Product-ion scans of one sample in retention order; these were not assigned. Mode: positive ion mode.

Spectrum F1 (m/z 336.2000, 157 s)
tall [>20%] | 301.1763; 318.1855; 319.2086
medium [5-20%] | 113.0601; 145.0361; 262.1474; 274.2170; 278.0622; 290.2526; 291.2571; 292.3020; 293.0211; 293.9527; 300.1763

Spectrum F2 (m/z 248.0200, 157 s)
tall [>20%] | 144.1022; 230.1049
medium [5-20%] | 94.9780; 96.0987; 106.8951; 142.8753

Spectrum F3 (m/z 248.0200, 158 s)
tall [>20%] | 230.1463; 231.1898
medium [5-20%] | 166.1402; 171.0901; 188.1060; 206.2538; 207.1468; 212.2527; 213.0752; 216.7753; 220.1930; 229.2480; 231.9315
short [<5%] | 211.2627

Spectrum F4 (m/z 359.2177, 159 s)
tall [>20%] | 341.1886; 342.1791
medium [5-20%] | 213.1861; 239.2903; 269.1806; 313.2281; 314.2204; 315.2803; 323.2148; 324.2076; 328.2141; 331.2763; 343.0663
short [<5%] | 299.2888

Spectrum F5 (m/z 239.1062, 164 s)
tall [>20%] | 133.0884; 221.0730
medium [5-20%] | 155.0902; 161.1212; 165.1510; 177.1060; 179.1521; 181.1698; 193.1205; 197.1663; 203.1769; 207.1240; 211.1076; 221.7637

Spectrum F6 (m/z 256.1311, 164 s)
tall [>20%] | 174.1492; 256.1316
medium [5-20%] | 156.1386
short [<5%] | 98.0967; 116.1072

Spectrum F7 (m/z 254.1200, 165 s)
tall [>20%] | 98.0967; 156.1387; 196.0738; 254.1160
short [<5%] | 138.1281

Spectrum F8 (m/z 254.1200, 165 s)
tall [>20%] | 156.1523; 196.0963; 236.1521
medium [5-20%] | 237.1344
short [<5%] | 98.0525; 194.1381; 208.1776; 209.2212; 226.1795

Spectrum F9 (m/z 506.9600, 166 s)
tall [>20%] | 488.9785; 490.1581; 498.1360; 498.8828
medium [5-20%] | 425.2092; 426.6916; 443.1801; 444.2811; 447.2411; 461.3289; 462.3358; 465.9379; 471.0821; 475.3005

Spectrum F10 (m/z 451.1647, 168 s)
tall [>20%] | 387.2003; 395.1149; 433.1584
medium [5-20%] | 406.2632; 442.7921
short [<5%] | 331.0960; 339.0003; 377.1190; 388.2988; 405.3874; 434.1155

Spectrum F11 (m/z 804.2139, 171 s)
tall [>20%] | 619.6577; 769.3069; 786.5475; 787.3643
medium [5-20%] | 509.5434; 751.5330; 759.4602
short [<5%] | 621.3143; 705.5458; 723.6714; 744.4661; 758.0648; 760.4547; 793.1946

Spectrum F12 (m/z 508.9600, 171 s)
tall [>20%] | 490.3460; 491.2737; 492.2698; 500.5860
medium [5-20%] | 421.3127; 427.2478; 445.3410; 446.3099; 449.2599; 453.2400; 462.3599; 463.4055; 464.3085; 473.3631

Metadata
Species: Homo sapiens
Instrument: LTQ Orbitrap Velos
Study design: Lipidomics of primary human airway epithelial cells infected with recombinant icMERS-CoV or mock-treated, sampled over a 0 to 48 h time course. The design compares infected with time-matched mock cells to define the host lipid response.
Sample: time: 0 h; material: primary human airway epithelial cells; method: lipidomics, positive mode, LC-MS/MS, LTQ Orbitrap Velos; treatment: mock infection; extract: MPLEx chloroform/methanol, lipid phase
Data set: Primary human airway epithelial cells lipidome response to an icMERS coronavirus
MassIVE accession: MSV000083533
